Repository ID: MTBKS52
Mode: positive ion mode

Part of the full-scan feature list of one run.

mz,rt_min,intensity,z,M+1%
356.235,4.62,4.1e1,-,-
481.232,4.62,3.6e1,-,-
611.171,4.63,2.5e1,-,-
285.177,4.63,4.7e1,-,-
370.252,4.63,4.5e1,-,-
193.090,4.64,3.1e1,-,-
671.189,4.64,1.6e1,-,-
137.063,4.65,3.8e1,-,-
316.068,4.65,1.7e1,-,-
207.143,4.67,1.3e1,-,-
128.959,4.68,2.8e1,-,-
112.018,4.68,1.9e1,-,-
541.229,4.68,1.2e1,-,-
158.003,4.70,1.7e1,-,-
141.961,4.72,6.0e1,-,-
557.179,4.72,4.7e1,-,-
450.127,4.73,4.7e1,-,-
699.075,4.74,2.6e1,-,-
111.985,4.74,1.6e1,-,-
102.094,4.75,2.4e1,-,-
128.955,4.76,4.1e1,-,-
549.183,4.76,1.2e1,-,-
802.249,4.77,4.2e1,-,-
158.008,4.77,1.3e1,-,-
100.509,4.78,1.1e1,-,-
596.184,4.79,3.5e1,-,-
578.170,4.79,3.0e1,-,-
393.225,4.79,2.1e1,-,-
757.232,4.80,1.8e1,-,-
758.032,4.82,3.3e1,3,133
158.007,4.82,1.6e1,-,-
111.981,4.82,1.2e1,-,-
165.062,4.84,2.1e1,-,-
804.915,4.85,5.6e1,-,-
803.477,4.85,5.0e1,-,-
742.950,4.85,4.7e1,-,-
1624.359,4.85,3.7e1,1,95
797.666,4.85,3.4e1,-,-
678.110,4.85,3.3e1,-,-
1294.376,4.85,2.7e1,-,-
746.830,4.85,1.3e1,-,-
795.128,4.86,4.6e1,-,-
833.214,4.86,3.0e1,-,-
1564.392,4.86,2.4e1,-,-
211.139,4.86,2.0e1,-,-
814.180,4.86,1.9e1,-,-
112.020,4.86,1.4e1,-,-
1594.359,4.88,5.9e1,1,102
914.121,4.88,2.4e1,-,-
1265.372,4.88,2.0e1,-,-
465.245,4.88,1.5e1,-,-
793.206,4.89,5.9e1,-,-
798.179,4.89,5.0e1,-,-
413.070,4.89,3.9e1,-,-
649.092,4.89,3.3e1,-,-
413.578,4.89,1.9e1,-,-
824.649,4.89,1.5e1,-,-
625.196,4.90,4.7e1,-,-
348.085,4.91,3.5e1,-,-
463.126,4.92,5.3e1,-,-
596.286,4.93,5.3e1,-,-
677.210,4.93,4.1e1,-,-
581.156,4.96,4.6e1,-,-
111.985,4.96,1.7e1,-,-
114.076,4.96,1.2e1,-,-
713.263,4.96,1.1e1,-,-
579.173,4.96,4.6e1,-,-
393.220,4.97,2.8e1,-,-
186.958,4.97,2.2e1,-,-
355.126,4.98,4.8e1,-,-
158.008,4.98,1.7e1,-,-
700.184,4.99,3.2e1,-,-
336.198,4.99,2.5e1,-,-
773.240,5.01,2.2e1,-,-
510.250,5.01,4.2e1,-,-
209.158,5.01,2.7e1,-,-
285.176,5.01,2.3e1,-,-
169.980,5.01,1.4e1,-,-
130.969,5.02,3.4e1,-,-
569.833,5.03,6.0e1,-,-
182.986,5.03,1.8e1,-,-
773.207,5.04,1.6e1,-,-
112.021,5.04,1.3e1,-,-
130.972,5.05,4.1e1,-,-
128.955,5.06,3.6e1,-,-
657.192,5.06,1.6e1,-,-
463.124,5.07,1.4e1,-,-
540.257,5.07,1.3e1,-,-
154.999,5.07,3.0e1,-,-
112.017,5.07,2.1e1,-,-
509.140,5.09,5.5e1,-,-
479.134,5.10,3.0e1,-,-
145.053,5.10,2.9e1,-,-
177.057,5.10,2.0e1,-,-
158.010,5.10,1.7e1,-,-
127.042,5.12,5.0e1,-,-
425.208,5.12,4.5e1,-,-
839.443,5.12,1.4e1,-,-
351.078,5.12,3.8e1,-,-
569.199,5.13,4.0e1,-,-
186.962,5.13,3.0e1,-,-
553.265,5.13,2.0e1,-,-
788.214,5.14,3.1e1,-,-
114.074,5.16,1.2e1,-,-
378.257,5.17,1.4e1,-,-
588.334,5.18,5.8e1,-,-
130.970,5.18,4.1e1,-,-
655.196,5.18,2.4e1,-,-
201.014,5.18,1.8e1,-,-
112.022,5.18,1.4e1,-,-
336.187,5.18,2.4e1,-,-
451.157,5.19,1.9e1,-,-
155.004,5.20,3.4e1,-,-
433.126,5.21,2.2e1,-,-
114.973,5.22,1.2e1,-,-
114.079,5.23,1.1e1,-,-
209.159,5.23,5.4e1,-,-
551.252,5.23,1.5e1,-,-
123.044,5.24,2.2e1,-,-
102.096,5.25,1.8e1,-,-
128.960,5.26,3.9e1,-,-
100.510,5.26,1.2e1,-,-
150.049,5.27,4.4e1,-,-
741.215,5.27,2.5e1,-,-
589.087,5.29,2.4e1,-,-
773.235,5.29,1.4e1,-,-
629.115,5.29,1.4e1,-,-
492.700,5.29,1.2e1,-,-
1530.320,5.29,5.2e1,-,-
633.088,5.29,2.6e1,-,-
636.057,5.29,2.1e1,-,-
772.214,5.29,1.8e1,-,-
593.076,5.29,1.6e1,-,-
731.256,5.29,1.3e1,-,-
523.267,5.30,2.7e1,-,-
999.235,5.30,1.5e1,-,-
1042.164,5.30,1.3e1,-,-
759.217,5.30,1.2e1,-,-
829.187,5.31,4.5e1,-,-
1000.237,5.32,1.7e1,-,-
515.164,5.33,2.2e1,-,-
546.070,5.33,2.0e1,-,-
948.464,5.34,1.2e1,-,-
177.061,5.34,1.1e1,-,-
191.149,5.35,5.0e1,-,-
149.135,5.35,3.5e1,-,-
284.075,5.35,2.7e1,-,-
838.008,5.35,1.2e1,-,-
130.967,5.36,3.5e1,-,-
267.074,5.36,2.6e1,-,-
801.247,5.36,1.9e1,-,-
424.130,5.36,1.8e1,-,-
791.295,5.36,1.1e1,-,-
223.140,5.37,2.5e1,-,-
102.095,5.38,2.0e1,-,-
837.806,5.38,1.6e1,-,-
115.966,5.38,1.5e1,-,-
201.016,5.39,2.0e1,-,-
112.019,5.39,1.7e1,-,-
114.974,5.39,1.1e1,-,-
835.281,5.40,5.8e1,-,-
158.008,5.40,1.9e1,-,-
110.020,5.40,1.7e1,-,-
130.971,5.40,4.3e1,-,-
867.295,5.40,1.6e1,-,-
128.956,5.42,4.5e1,-,-
112.016,5.43,2.1e1,-,-
660.212,5.45,3.2e1,-,-
185.988,5.45,1.3e1,-,-
113.965,5.47,5.9e1,-,-
392.264,5.47,2.7e1,-,-
158.009,5.48,2.2e1,-,-
114.970,5.48,1.2e1,-,-
845.231,5.50,1.4e1,-,-
332.089,5.51,1.4e1,-,-
115.964,5.51,1.1e1,-,-
491.129,5.51,2.6e1,-,-
714.212,5.52,3.1e1,-,-
655.173,5.52,1.6e1,-,-
671.209,5.53,3.7e1,-,-
128.953,5.53,3.1e1,-,-
102.089,5.53,2.0e1,-,-
737.243,5.54,1.7e1,-,-
786.219,5.54,1.5e1,-,-
285.177,5.55,5.3e1,-,-
177.063,5.55,1.4e1,-,-
143.962,5.55,1.1e1,-,-
127.043,5.56,1.2e1,-,-
715.200,5.56,3.7e1,-,-
835.270,5.57,3.9e1,-,-
271.196,5.58,5.1e1,-,-
557.183,5.58,3.0e1,-,-
890.603,5.59,1.4e1,-,-
111.522,5.59,1.1e1,-,-
613.316,5.60,4.2e1,-,-
139.987,5.60,1.3e1,-,-
497.211,5.61,4.7e1,-,-
112.965,5.61,1.1e1,-,-
115.967,5.62,2.1e1,-,-
498.204,5.62,1.5e1,-,-
568.147,5.62,1.5e1,-,-
660.213,5.62,5.1e1,-,-
519.260,5.64,2.8e1,-,-
111.989,5.65,1.5e1,-,-
520.252,5.66,1.2e1,-,-
110.021,5.67,1.8e1,-,-
798.308,5.67,1.9e1,-,-
177.060,5.67,1.1e1,-,-
891.111,5.70,1.1e1,-,-
405.129,5.71,3.5e1,-,-
659.178,5.72,3.0e1,-,-
112.018,5.72,2.6e1,-,-
768.287,5.73,1.4e1,-,-
102.095,5.74,1.9e1,-,-
182.991,5.74,1.6e1,-,-
201.013,5.79,1.9e1,-,-
271.198,5.82,2.1e1,-,-
115.968,5.83,1.4e1,-,-
1053.545,5.83,1.2e1,-,-
754.262,5.84,3.3e1,-,-
227.024,5.84,3.1e1,-,-
331.083,5.84,1.8e1,-,-
269.075,5.85,2.9e1,-,-
112.016,5.87,2.1e1,-,-
186.952,5.87,1.8e1,-,-
213.151,5.87,1.7e1,-,-
237.961,5.89,5.8e1,-,-
121.030,5.89,3.1e1,-,-
776.234,5.89,1.3e1,-,-
139.043,5.89,4.6e1,-,-
515.242,5.89,2.0e1,-,-
171.150,5.89,1.9e1,-,-
169.980,5.91,1.1e1,-,-
358.148,5.94,3.3e1,-,-
1279.046,5.94,3.2e1,-,-
1463.807,5.94,4.0e1,-,-
687.206,5.94,2.2e1,-,-
112.020,5.98,2.5e1,-,-
193.127,6.00,3.2e1,-,-
282.061,6.00,4.7e1,-,-
935.283,6.00,1.3e1,-,-
212.142,6.01,2.3e1,-,-
115.968,6.01,1.4e1,-,-
1429.389,6.04,1.4e1,-,-
142.967,6.04,1.1e1,-,-
775.225,6.05,5.6e1,-,-
570.348,6.05,4.2e1,-,-
469.128,6.05,3.5e1,-,-
201.011,6.05,1.9e1,-,-
353.094,6.05,1.6e1,-,-
719.229,6.05,1.5e1,-,-
599.136,6.06,2.1e1,-,-
271.194,6.07,3.1e1,-,-
158.007,6.07,1.5e1,-,-
497.147,6.07,1.3e1,-,-
433.248,6.08,2.3e1,-,-
182.981,6.08,1.9e1,-,-
761.198,6.09,3.5e1,-,-
509.152,6.09,1.8e1,-,-
997.310,6.09,1.2e1,-,-
777.220,6.09,1.1e1,-,-
983.037,6.10,1.8e1,-,-
672.207,6.10,1.7e1,-,-
528.313,6.10,1.2e1,-,-
331.086,6.11,4.2e1,-,-
527.158,6.11,2.2e1,-,-
515.117,6.11,1.1e1,-,-
711.197,6.12,1.1e1,-,-
629.141,6.14,4.4e1,-,-
671.205,6.14,3.8e1,-,-
201.015,6.15,2.2e1,-,-
149.023,6.16,1.1e1,-,-
186.963,6.18,3.0e1,-,-
111.986,6.18,2.0e1,-,-
112.963,6.19,1.1e1,-,-
241.891,6.20,1.1e1,-,-
1123.032,6.21,1.1e1,-,-
143.963,6.21,1.0e1,-,-
182.985,6.22,1.9e1,-,-
823.355,6.22,1.7e1,-,-
159.966,6.23,1.2e1,-,-
342.316,6.24,2.6e1,-,-
114.972,6.24,1.1e1,-,-
557.167,6.25,4.9e1,-,-
201.008,6.25,2.0e1,-,-
227.028,6.25,1.6e1,-,-
158.012,6.25,1.4e1,-,-
659.198,6.26,3.0e1,-,-
115.966,6.26,2.9e1,-,-
1461.589,6.27,2.2e1,-,-
128.954,6.28,4.3e1,-,-
431.140,6.28,3.6e1,-,-
316.174,6.29,2.1e1,-,-
331.089,6.30,2.6e1,-,-
161.137,6.30,2.4e1,-,-
691.224,6.30,1.3e1,-,-
197.158,6.34,2.3e1,-,-
442.274,6.34,2.1e1,-,-
463.335,6.34,1.0e1,-,-
179.145,6.35,5.1e1,-,-
874.189,6.37,4.9e1,-,-
177.060,6.37,3.2e1,-,-
301.256,6.37,2.8e1,-,-
600.357,6.37,2.2e1,-,-
158.009,6.37,1.6e1,-,-
669.187,6.38,4.7e1,-,-
457.123,6.38,3.0e1,-,-
182.984,6.38,2.4e1,-,-
475.124,6.38,2.2e1,-,-
417.080,6.38,1.9e1,-,-
143.962,6.38,1.3e1,-,-
802.233,6.38,4.2e1,1,61
817.227,6.38,2.2e1,-,-
547.300,6.39,5.8e1,-,-
798.275,6.39,3.2e1,-,-
548.314,6.39,1.7e1,-,-
811.298,6.39,1.6e1,-,-
111.987,6.39,1.4e1,-,-
142.964,6.39,1.2e1,-,-
177.056,6.40,3.5e1,-,-
478.163,6.40,3.2e1,-,-
833.169,6.40,1.9e1,-,-
100.511,6.40,1.5e1,-,-
615.245,6.41,1.1e1,-,-
779.252,6.42,2.6e1,-,-
185.986,6.42,1.8e1,-,-
858.307,6.42,1.4e1,-,-
139.998,6.42,1.2e1,-,-
255.220,6.43,3.5e1,-,-
139.986,6.43,1.3e1,-,-
281.236,6.44,3.2e1,-,-
806.221,6.44,2.6e1,-,-
875.201,6.44,2.2e1,-,-
201.017,6.44,1.7e1,-,-
177.128,6.44,1.4e1,-,-
112.964,6.45,1.2e1,-,-
201.010,6.46,2.2e1,-,-
111.988,6.46,1.3e1,-,-
195.141,6.47,2.2e1,-,-
405.126,6.47,2.1e1,-,-
111.984,6.48,1.8e1,-,-
159.968,6.49,1.6e1,-,-
186.961,6.49,3.1e1,-,-
182.984,6.49,2.6e1,-,-
130.971,6.51,4.8e1,-,-
100.511,6.52,2.0e1,-,-
895.279,6.53,1.1e1,-,-
201.013,6.55,3.1e1,-,-
142.965,6.55,1.3e1,-,-
100.508,6.55,2.2e1,-,-
801.290,6.56,1.2e1,-,-
764.408,6.58,2.0e1,-,-
128.956,6.59,4.6e1,-,-
143.962,6.60,1.4e1,-,-
155.003,6.61,3.2e1,-,-
112.021,6.61,2.3e1,-,-
111.982,6.61,1.3e1,-,-
114.974,6.61,1.1e1,-,-
315.241,6.63,2.9e1,-,-
729.384,6.63,1.2e1,-,-
1461.367,6.64,2.1e1,-,-
139.995,6.64,1.3e1,-,-
301.262,6.65,1.6e1,-,-
549.311,6.66,4.4e1,-,-
158.008,6.66,2.0e1,-,-
800.306,6.66,2.7e1,-,-
567.319,6.67,2.4e1,-,-
531.299,6.69,1.1e1,-,-
557.172,6.70,1.8e1,-,-
186.958,6.71,4.1e1,-,-
128.955,6.73,4.4e1,-,-
112.018,6.75,3.8e1,-,-
158.004,6.78,1.6e1,-,-
169.984,6.78,1.6e1,-,-
100.511,6.79,2.2e1,-,-
114.974,6.79,1.2e1,-,-
184.989,6.80,1.4e1,-,-
130.970,6.81,5.2e1,-,-
155.001,6.81,3.7e1,-,-
182.984,6.81,2.7e1,-,-
201.014,6.82,2.2e1,-,-
110.021,6.83,2.3e1,-,-
185.994,6.83,1.7e1,-,-
115.968,6.86,1.9e1,-,-
158.010,6.86,1.8e1,-,-
111.520,6.87,1.4e1,-,-
791.226,6.88,1.3e1,-,-
130.973,6.92,4.5e1,-,-
128.953,6.93,3.9e1,-,-
139.990,6.93,1.7e1,-,-
171.992,6.93,1.3e1,-,-
115.965,6.94,1.9e1,-,-
1461.830,6.94,1.4e1,-,-
600.325,6.94,1.2e1,-,-
186.959,6.95,4.2e1,-,-
201.011,6.95,2.1e1,-,-
111.985,6.96,2.3e1,-,-
599.178,6.97,1.8e1,-,-
159.969,6.97,1.7e1,-,-
155.005,6.98,3.4e1,-,-
